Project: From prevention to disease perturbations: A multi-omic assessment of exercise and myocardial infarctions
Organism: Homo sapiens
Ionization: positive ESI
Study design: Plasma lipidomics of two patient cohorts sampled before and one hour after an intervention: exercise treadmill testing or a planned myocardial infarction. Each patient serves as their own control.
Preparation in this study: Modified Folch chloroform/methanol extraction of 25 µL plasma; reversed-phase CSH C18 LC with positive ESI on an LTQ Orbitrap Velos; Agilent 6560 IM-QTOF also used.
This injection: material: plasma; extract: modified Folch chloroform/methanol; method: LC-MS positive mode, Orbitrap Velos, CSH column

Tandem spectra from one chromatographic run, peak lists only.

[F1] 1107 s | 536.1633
[[147.066, 21],[149.045, 32],[167.055, 2],[221.084, 13],[223.064, 9],[239.095, 2],[281.051, 100],[299.062, 41],[326.966, 14],[341.018, 16],[344.977, 10],[355.070, 3],[359.029, 6],[415.037, 44],[503.107, 2]]

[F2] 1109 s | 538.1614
[[147.065, 33],[149.045, 60],[149.062, 11],[151.041, 14],[221.084, 16],[223.073, 11],[281.051, 94],[282.051, 49],[283.048, 100],[299.062, 37],[300.062, 19],[301.059, 43],[328.963, 17],[343.015, 20],[346.974, 13],[415.034, 10],[416.037, 13],[417.034, 76]]

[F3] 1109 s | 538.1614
[[281.031, 11],[282.053, 6],[283.034, 13],[298.942, 2],[504.117, 7],[505.054, 47],[520.102, 14],[521.078, 100]]

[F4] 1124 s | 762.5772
[[125.000, 4],[184.073, 100],[185.077, 38],[186.078, 36],[187.081, 7]]

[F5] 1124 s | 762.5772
[[184.079, 100],[185.055, 42],[186.047, 43],[187.040, 7]]

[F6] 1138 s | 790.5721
[[184.036, 100],[480.268, 3],[550.288, 15],[649.466, 24]]

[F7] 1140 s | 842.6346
[[146.982, 40],[183.117, 2],[184.073, 100],[513.233, 4],[570.668, 2],[581.795, 3],[608.478, 3],[637.519, 15],[642.108, 3],[659.500, 100],[727.427, 3],[783.493, 9]]

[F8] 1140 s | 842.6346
[[659.560, 14],[783.553, 100],[784.657, 48]]

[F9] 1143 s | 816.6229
[[184.009, 100],[550.306, 20],[675.453, 8],[757.508, 6],[758.650, 43],[773.549, 3]]

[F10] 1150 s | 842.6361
[[92.030, 4],[97.919, 4],[121.896, 5],[146.982, 15],[184.073, 100],[397.131, 5],[428.746, 5],[474.263, 5],[544.130, 5],[637.518, 8],[659.502, 50],[783.489, 9]]

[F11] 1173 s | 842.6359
[[184.045, 10],[385.335, 3],[458.262, 22],[462.360, 2],[528.354, 2],[659.513, 3],[701.520, 5],[782.704, 10],[783.600, 57],[784.586, 100],[795.431, 3],[806.499, 3],[824.689, 8]]

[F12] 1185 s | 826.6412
[[184.036, 62],[462.339, 4],[464.294, 4],[465.195, 3],[627.597, 7],[641.607, 4],[697.822, 4],[702.922, 4],[741.034, 6],[767.496, 61],[768.601, 100],[784.841, 3],[790.552, 5],[791.570, 6],[794.702, 4],[797.599, 5],[807.661, 4],[808.649, 8]]

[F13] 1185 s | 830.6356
[[94.863, 4],[146.982, 27],[171.223, 4],[184.073, 100],[185.076, 10],[254.228, 4],[445.269, 5],[625.518, 10],[646.546, 10],[647.432, 47],[647.568, 51],[689.417, 4],[692.353, 4],[761.194, 5],[771.457, 6],[771.571, 10],[774.937, 4],[820.698, 4]]

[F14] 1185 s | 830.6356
[[184.066, 4],[504.370, 7],[647.439, 33],[707.424, 2],[770.640, 8],[771.554, 100],[772.587, 42]]

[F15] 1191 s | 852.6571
[[101.071, 5],[184.073, 100],[204.975, 4],[391.803, 5],[431.204, 5],[434.927, 5],[442.309, 7],[457.669, 4],[491.739, 5],[508.025, 4],[585.971, 4],[607.090, 5],[717.842, 6],[733.541, 4]]

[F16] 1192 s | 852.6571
[[184.198, 16],[464.404, 9],[478.360, 12],[490.468, 13],[536.406, 5],[539.873, 6],[609.267, 5],[651.889, 9],[668.899, 6],[669.699, 8],[792.705, 18],[793.634, 77],[794.674, 100],[820.049, 6],[821.263, 10],[834.152, 7],[834.819, 26],[852.668, 81]]

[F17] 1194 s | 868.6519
[[125.000, 4],[133.122, 5],[145.844, 4],[184.073, 100],[188.229, 4],[253.176, 4],[307.255, 4],[318.288, 4],[394.217, 5],[400.226, 4],[426.052, 4],[426.086, 3],[457.250, 4],[487.653, 5],[507.747, 4],[524.532, 4],[858.770, 4]]

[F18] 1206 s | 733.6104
[[184.037, 100],[185.024, 18],[186.078, 2],[714.618, 16],[715.684, 4]]

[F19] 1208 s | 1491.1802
[[713.612, 3],[731.612, 57],[732.580, 20],[745.632, 3],[760.620, 94],[761.564, 30],[774.621, 10],[775.606, 3],[943.672, 100],[944.594, 39]]

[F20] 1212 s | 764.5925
[[125.000, 3],[184.073, 100],[185.077, 40],[186.078, 41],[187.081, 8]]

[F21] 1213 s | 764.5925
[[184.026, 100],[184.998, 48],[186.015, 50],[187.058, 11]]

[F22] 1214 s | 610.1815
[[147.066, 9],[149.045, 14],[221.084, 39],[239.095, 7],[266.999, 21],[281.051, 28],[285.010, 20],[299.062, 11],[326.966, 5],[344.977, 3],[355.070, 100],[400.985, 20],[415.037, 10],[418.996, 4]]

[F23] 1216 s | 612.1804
[[147.066, 11],[149.045, 17],[221.084, 39],[222.085, 10],[223.081, 17],[266.999, 15],[268.996, 12],[281.051, 19],[282.052, 9],[283.048, 18],[285.010, 14],[287.006, 9],[299.062, 8],[355.070, 62],[356.071, 39],[357.068, 100],[402.983, 20],[417.034, 13]]

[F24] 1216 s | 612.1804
[[221.062, 4],[223.137, 2],[281.012, 4],[282.079, 2],[283.004, 4],[355.072, 54],[356.102, 38],[357.034, 100],[371.075, 3],[372.072, 2],[373.073, 5],[579.112, 9],[595.190, 4]]

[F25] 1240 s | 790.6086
[[125.000, 3],[184.073, 100],[185.077, 43],[186.078, 44],[187.081, 9]]

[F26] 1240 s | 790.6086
[[184.020, 100],[185.023, 47],[186.036, 44],[187.036, 12]]

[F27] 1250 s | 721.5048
[[184.081, 45],[185.094, 11],[420.436, 3],[425.820, 2],[578.338, 2],[580.515, 16],[581.708, 4],[596.532, 10],[597.699, 2],[607.544, 19],[663.501, 100],[664.327, 7],[665.227, 6],[666.386, 5],[692.023, 7],[703.020, 7],[705.440, 7]]

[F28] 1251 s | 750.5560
[[103.057, 4],[105.068, 4],[156.953, 4],[184.073, 100],[185.077, 19],[186.077, 11],[221.146, 4],[315.777, 3],[328.030, 3],[347.137, 4],[387.291, 6],[490.960, 3],[495.238, 10],[496.260, 11],[551.313, 13],[663.789, 3]]

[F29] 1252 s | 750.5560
[[184.039, 100],[185.157, 26],[359.276, 16],[361.318, 9],[364.234, 79],[364.890, 4],[387.319, 37],[390.221, 52],[392.250, 98],[510.322, 7],[609.520, 17],[610.174, 3],[625.605, 29],[626.646, 52],[663.476, 43],[664.515, 12],[707.908, 3],[732.619, 40]]

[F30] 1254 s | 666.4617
[[440.208, 7],[441.210, 15],[442.212, 8],[495.262, 4],[496.270, 33],[497.272, 100],[498.275, 98],[552.333, 11],[553.335, 64],[554.338, 92],[609.398, 9],[610.400, 34],[666.463, 5]]
